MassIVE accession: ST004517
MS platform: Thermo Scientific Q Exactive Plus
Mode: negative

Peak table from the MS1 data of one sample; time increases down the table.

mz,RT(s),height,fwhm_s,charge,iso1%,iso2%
106.0410,1032,3.9e5,2,-,-,-
173.9784,1033,8.8e4,20,1,6,-
298.0057,1034,1.5e5,28,1,11,-
196.0363,1034,1.4e5,6,1,8,-
251.9219,1034,1.1e5,30,-,-,-
98.9391,1034,1.4e5,2,-,-,-
116.9284,1035,4.2e5,18,-,-,-
84.9906,1037,2.5e5,2,-,-,-
101.9337,1037,4.0e5,55,-,-,-
98.9391,1037,1.5e5,3,-,-,-
116.9284,1039,4.7e5,3,-,-,-
99.9258,1039,4.1e5,11,1,6,-
113.9261,1039,2.7e5,10,-,-,-
98.9391,1039,1.6e5,2,-,-,-
621.4368,1039,4.7e5,5,1,41,10
660.4478,1039,2.1e5,5,1,44,9
106.0410,1040,7.0e5,2,-,-,-
84.9907,1043,5.9e5,4,-,-,-
151.9964,1043,1.4e5,7,-,-,-
131.0363,1043,1.4e5,1,-,-,-
90.0097,1043,1.4e5,2,-,-,-
116.0253,1043,9.5e4,1,1,5,-
113.9261,1044,1.9e5,3,-,-,-
191.0074,1044,6.9e5,30,1,7,-
101.9808,1044,1.2e5,12,-,-,-
106.0409,1045,2.2e5,2,-,-,-
80.0117,1045,1.7e5,6,-,-,-
98.9391,1045,1.1e5,4,-,-,-
922.6636,1045,8.6e4,7,1,44,15
117.9190,1047,9.8e4,2,-,-,-
614.5359,1048,5.8e5,6,1,41,-
485.2724,1048,1.4e5,2,1,37,-
151.9964,1049,1.3e5,3,-,-,-
98.9391,1049,1.3e5,2,-,-,-
116.9284,1049,3.2e5,2,-,-,-
106.0409,1049,1.6e5,2,-,-,-
84.0078,1050,1.4e5,7,-,-,-
116.9284,1052,3.6e5,2,-,-,-
106.0409,1052,3.5e5,2,-,-,-
84.9907,1053,5.6e5,2,-,-,-
113.9261,1053,1.9e5,2,-,-,-
151.9964,1053,2.0e5,5,-,-,-
98.9391,1054,1.5e5,5,-,-,-
84.0090,1054,5.0e5,1,-,-,-
84.9907,1055,7.4e5,3,-,-,-
106.0409,1055,2.5e5,1,-,-,-
113.9261,1055,2.3e5,3,-,-,-
80.0118,1055,1.2e5,3,-,-,-
84.0090,1057,6.6e5,3,-,-,-
84.9907,1057,6.5e5,4,-,-,-
151.9964,1057,2.3e5,5,-,-,-
102.9319,1057,9.7e4,40,-,-,-
113.9261,1058,2.3e5,3,-,-,-
98.9391,1058,1.9e5,5,-,-,-
90.0097,1059,1.6e5,1,-,-,-
131.0362,1059,1.2e5,1,-,-,-
145.9235,1060,3.3e5,12,-,-,-
116.9284,1061,5.4e5,8,-,-,-
169.0254,1061,2.0e5,9,-,-,-
98.9391,1061,1.8e5,5,-,-,-
151.9964,1062,2.2e5,7,-,-,-
196.0363,1062,2.2e5,3,1,6,-
906.6679,1062,1.0e5,8,-,-,-
116.9284,1062,4.9e5,3,-,-,-
106.0410,1063,9.1e5,1,-,-,-
84.9907,1063,5.9e5,3,-,-,-
84.0089,1064,9.1e5,2,-,-,-
106.0409,1065,4.2e5,2,-,-,-
116.9284,1066,5.4e5,8,-,-,-
113.9261,1067,2.5e5,4,-,-,-
98.9391,1067,2.0e5,3,-,-,-
84.0090,1067,8.3e5,9,-,-,-
99.9257,1067,4.7e5,24,1,7,-
151.9964,1067,2.3e5,4,-,-,-
145.0517,1068,1.1e5,2,-,-,-
90.0097,1068,1.0e5,2,-,-,-
113.9261,1069,2.6e5,2,-,-,-
117.9190,1069,1.6e5,25,-,-,-
124.0015,1070,6.8e5,6,-,-,-
145.9235,1070,3.5e5,10,-,-,-
369.3371,1070,8.8e4,6,1,24,-
145.9235,1073,3.2e5,3,-,-,-
196.0362,1073,2.3e5,5,1,8,-
99.9257,1073,4.6e5,6,1,7,-
760.5794,1073,4.1e5,5,1,44,11
799.5915,1073,2.9e5,5,1,39,12
98.9391,1073,2.2e5,7,-,-,-
106.0409,1075,6.9e5,2,-,-,-
113.9261,1075,2.8e5,8,-,-,-
145.0517,1077,9.6e4,3,-,-,-
84.0090,1078,8.4e5,5,-,-,-
98.9391,1078,2.3e5,3,-,-,-
106.0409,1080,3.2e5,2,-,-,-
251.9479,1080,1.2e5,8,-,-,-
145.9834,1080,9.0e4,7,-,-,-
124.0015,1081,8.2e5,8,-,-,-
298.0055,1081,3.3e5,7,1,11,-
365.9928,1081,2.2e5,5,1,10,-
405.0038,1081,1.6e5,5,-,-,-
142.9675,1081,1.5e5,7,-,-,-
212.9892,1081,1.2e5,6,1,9,-
151.9964,1082,6.5e5,8,-,-,-
287.9713,1082,5.7e5,5,-,-,-
326.9820,1082,3.9e5,5,1,9,-
173.9783,1082,3.5e5,6,-,-,-
394.9692,1082,2.9e5,3,-,-,-
258.9947,1082,2.6e5,6,1,9,-
220.9655,1082,1.8e5,5,-,-,-
462.9568,1082,1.6e5,2,1,13,-
433.9802,1082,1.4e5,3,1,19,-
80.0117,1082,1.4e5,6,-,-,-
501.9678,1082,9.9e4,2,-,-,-
530.9444,1082,9.1e4,3,-,-,-
139.9445,1082,6.7e5,8,-,-,-
113.9261,1082,5.8e5,3,-,-,-
251.9217,1082,3.1e5,8,-,-,-
184.9343,1082,2.3e5,5,-,-,-
200.8588,1082,2.1e5,2,-,-,-
109.9338,1082,2.1e5,3,-,-,-
212.9370,1082,2.0e5,6,-,-,-
181.9398,1082,1.1e5,6,-,-,-
343.9722,1082,9.0e4,2,-,-,-
101.9808,1083,8.9e5,3,-,-,-
102.9319,1083,8.3e5,3,-,-,-
212.9108,1083,6.8e5,2,-,-,-
141.9237,1083,6.5e5,2,-,-,-
135.8947,1083,6.3e5,2,-,-,-
142.9289,1083,5.7e5,3,-,-,-
152.9781,1083,5.0e5,8,-,-,-
280.8982,1083,4.4e5,2,-,-,-
168.9866,1083,4.2e5,3,-,-,-
135.9709,1083,4.1e5,3,-,-,-
132.9232,1083,3.9e5,3,-,-,-
93.0093,1083,3.7e5,3,-,-,-
98.9490,1083,2.9e5,3,-,-,-
132.9001,1083,2.8e5,2,-,-,-
248.9732,1083,2.2e5,3,-,-,-
125.9288,1083,2.1e5,2,-,-,-
137.8918,1083,2.1e5,2,-,-,-
225.0128,1083,1.9e5,2,-,-,-
121.0042,1083,1.6e5,4,-,-,-
372.9486,1083,1.6e5,2,-,-,-
124.9968,1083,1.3e5,2,-,-,-
304.9613,1083,1.2e5,2,-,-,-
97.9312,1083,1.0e5,3,-,-,-
493.2626,1083,9.9e4,4,-,-,-
440.9357,1083,9.4e4,2,-,-,-
339.1999,1084,8.9e5,3,1,23,-
442.8940,1084,8.7e5,2,-,-,-
533.2920,1084,7.4e5,3,1,31,-
94.9808,1084,7.0e5,2,-,-,-
293.1793,1084,7.0e5,4,1,15,-
355.9587,1084,6.5e5,5,-,-,-
311.1688,1084,6.3e5,3,1,18,-
493.2937,1084,5.5e5,3,-,-,-
219.9839,1084,4.9e5,6,-,-,-
479.3199,1084,4.9e5,3,1,23,-
345.9301,1084,4.4e5,4,-,-,-
141.9677,1084,3.9e5,4,-,-,-
163.8975,1084,3.5e5,2,-,-,-
108.0066,1084,3.3e5,4,-,-,-
602.4458,1084,3.3e5,3,1,34,-
794.5328,1084,3.3e5,4,1,55,-
497.2944,1084,3.2e5,5,1,38,-
423.9461,1084,3.0e5,4,-,-,-
493.3354,1084,3.0e5,4,1,27,-
333.9379,1084,2.5e5,3,-,-,-
297.1531,1084,2.5e5,3,-,-,-
601.2795,1084,2.3e5,3,-,-,-
172.9413,1084,2.3e5,4,-,-,-
536.3053,1084,2.2e5,4,1,26,-
491.9334,1084,2.2e5,4,-,-,-
309.1742,1084,2.2e5,3,-,-,-
760.5797,1084,2.1e5,5,1,47,-
1020.7888,1084,2.1e5,4,-,-,-
495.2791,1084,1.8e5,3,1,26,-
265.9506,1084,1.8e5,3,-,-,-
401.9252,1084,1.7e5,3,-,-,-
335.1526,1084,1.6e5,4,-,-,-
337.2056,1084,1.5e5,3,-,-,-
721.5031,1084,1.5e5,4,-,-,-
256.9974,1084,1.5e5,4,-,-,-
549.2872,1084,1.4e5,4,-,-,-
747.5175,1084,1.4e5,4,-,-,-
547.2708,1084,1.3e5,3,-,-,-
495.3148,1084,1.3e5,4,-,-,-
321.2105,1084,1.3e5,3,-,-,-
513.2894,1084,1.2e5,5,-,-,-
762.5576,1084,1.2e5,4,-,-,-
491.3200,1084,1.1e5,4,-,-,-
165.8945,1084,1.1e5,3,-,-,-
509.3303,1084,1.1e5,4,-,-,-
154.9737,1084,1.1e5,2,-,-,-
507.3147,1084,1.0e5,6,-,-,-
559.9211,1084,1.0e5,4,-,-,-
716.5234,1084,1.0e5,4,1,44,-
353.2003,1084,9.4e4,4,-,-,-
287.0079,1084,8.9e4,4,-,-,-
572.3025,1084,8.8e4,4,-,-,-
550.2841,1084,8.7e4,4,-,-,-
736.5182,1084,8.6e4,3,-,-,-
538.3209,1084,8.5e4,4,-,-,-
477.3044,1084,8.4e4,6,-,-,-
188.9419,1084,8.4e4,9,-,-,-
467.2780,1084,7.5e5,3,1,24,-
187.9420,1084,7.0e5,10,-,-,-
396.8911,1084,6.8e5,3,-,-,-
796.5579,1084,6.5e5,3,1,49,11
691.5396,1084,5.9e5,6,1,39,-
367.9065,1084,5.8e5,3,-,-,-
173.9262,1084,5.5e5,4,-,-,-
136.8632,1084,5.4e5,4,-,-,-
232.9313,1084,3.1e5,7,1,22,-
810.5739,1084,2.6e5,3,1,50,-
599.3205,1084,2.4e5,3,-,-,-
339.9115,1084,2.3e5,2,-,-,-
532.8663,1084,2.3e5,2,-,-,-
509.2907,1084,2.1e5,5,-,-,-
677.5239,1084,2.0e5,6,-,-,-
129.9363,1084,2.0e5,5,-,-,-
782.5414,1084,1.9e5,3,-,-,-
923.5596,1084,1.7e5,3,-,-,-
535.2661,1084,1.5e5,2,-,-,-
137.0357,1084,1.5e5,3,-,-,-
128.9596,1084,1.4e5,4,-,-,-
483.3163,1084,1.3e5,5,-,-,-
325.9063,1084,1.3e5,4,-,-,-
393.8939,1084,1.3e5,5,-,-,-
738.5082,1084,1.2e5,4,-,-,-
264.9346,1084,1.0e5,4,-,-,-
906.6675,1084,9.7e4,6,1,54,-
875.5570,1084,8.7e4,2,-,-,-
184.9160,1084,8.4e4,6,-,-,-
146.9234,1085,7.6e5,6,-,-,-
328.9038,1085,6.9e5,3,-,-,-
260.9164,1085,4.5e5,3,-,-,-
174.9562,1085,3.8e5,7,-,-,-
189.9317,1085,3.6e5,4,-,-,-
362.8756,1085,3.2e5,4,-,-,-
148.9188,1085,2.8e5,5,-,-,-
258.9160,1085,2.1e5,17,-,-,-
326.9033,1085,2.1e5,2,-,-,-
145.9418,1085,1.9e5,4,-,-,-
158.9786,1085,1.6e5,2,-,-,-
257.9192,1085,1.3e5,3,-,-,-
148.9390,1085,1.1e5,5,-,-,-
390.8703,1086,2.6e5,8,1,31,-
90.9335,1086,2.0e5,7,-,-,-
229.9373,1086,1.5e5,9,-,-,-
89.9257,1086,1.0e5,6,-,-,-
621.4373,1086,9.9e4,6,-,-,-
338.8590,1086,9.3e4,16,-,-,-
386.8622,1086,8.9e4,6,-,-,-
126.8810,1087,3.6e5,5,-,-,-
170.8709,1087,3.4e5,5,-,-,-
92.9281,1087,3.1e5,3,-,-,-
180.8997,1087,2.7e5,10,-,-,-
172.8679,1087,2.4e5,5,-,-,-
128.8781,1087,2.1e5,5,-,-,-
136.8946,1087,2.1e5,4,-,-,-
119.9075,1087,1.7e5,4,-,-,-
161.8425,1087,1.6e5,2,-,-,-
182.9002,1087,1.3e5,5,-,-,-
136.9098,1087,1.1e5,9,-,-,-
94.9808,1087,1.1e5,3,-,-,-
299.2592,1087,1.1e5,15,-,-,-
170.8334,1087,8.9e4,5,-,-,-
209.8340,1088,7.6e5,3,-,-,-
125.8732,1088,6.9e5,4,-,-,-
217.8656,1088,6.5e5,6,-,-,-
244.8508,1088,5.1e5,2,-,-,-
127.8703,1088,4.2e5,4,-,-,-
246.8478,1088,4.1e5,3,-,-,-
158.8468,1088,3.1e5,3,-,-,-
161.8499,1088,2.4e5,3,-,-,-
94.9251,1088,2.0e5,3,-,-,-
163.8470,1088,2.0e5,3,-,-,-
221.9030,1088,1.8e5,4,-,-,-
166.8334,1088,1.3e5,3,-,-,-
219.8627,1088,9.9e4,6,-,-,-
169.8341,1088,9.8e4,3,-,-,-
254.8796,1088,2.0e5,10,-,-,-
128.0354,1088,1.5e5,58,-,-,-
165.8915,1088,1.1e5,7,-,-,-
187.8611,1089,3.3e5,6,-,-,-
189.8581,1089,2.3e5,7,-,-,-
256.8767,1089,1.4e5,9,-,-,-
129.9758,1090,2.5e5,45,-,-,-
197.8899,1090,9.9e4,15,-,-,-
101.9809,1091,3.4e5,13,-,-,-
168.9867,1091,1.7e5,18,-,-,-
102.9488,1092,1.3e5,22,-,-,-
264.9084,1092,1.0e5,15,-,-,-
146.9387,1093,6.7e5,21,-,-,-
225.8975,1094,2.3e5,23,-,-,-
185.9498,1094,9.5e4,15,-,-,-
144.9235,1094,3.7e5,19,-,-,-
99.9258,1094,3.3e5,19,-,-,-
114.9341,1094,1.7e5,25,-,-,-
117.9287,1094,4.0e5,25,1,7,-
206.9728,1094,3.1e5,19,-,-,-
183.9344,1094,8.8e4,22,-,-,-
212.9373,1095,1.6e5,14,-,-,-
118.9268,1095,9.5e4,26,-,-,-
89.0244,1107,6.3e5,21,-,-,-
89.0244,1109,6.6e5,2,-,-,-
89.0245,1111,6.2e5,2,-,-,-
146.9660,1115,9.3e5,40,-,-,-
89.0244,1117,6.6e5,6,-,-,-
89.0244,1130,7.0e5,14,-,-,-
116.9285,1137,7.7e5,3,-,-,-
89.0244,1137,6.9e5,2,-,-,-
96.9696,1149,2.3e5,65,-,-,-
116.9285,1153,5.9e5,16,-,-,-
89.0244,1155,7.4e5,31,-,-,-
88.9880,1163,1.7e5,14,-,-,-
89.0245,1169,6.3e5,3,-,-,-
116.9285,1169,5.1e5,15,-,-,-
96.9696,1171,2.2e5,22,-,-,-
88.9880,1173,2.4e5,9,-,-,-
89.0244,1174,7.5e5,25,-,-,-
89.0244,1175,6.3e5,2,-,-,-
87.0087,1176,1.3e5,108,-,-,-
88.9880,1177,2.7e5,5,-,-,-
88.9881,1180,2.9e5,3,-,-,-
88.9881,1184,3.0e5,3,-,-,-
89.0244,1190,7.6e5,5,-,-,-
88.9881,1194,3.9e5,13,-,-,-
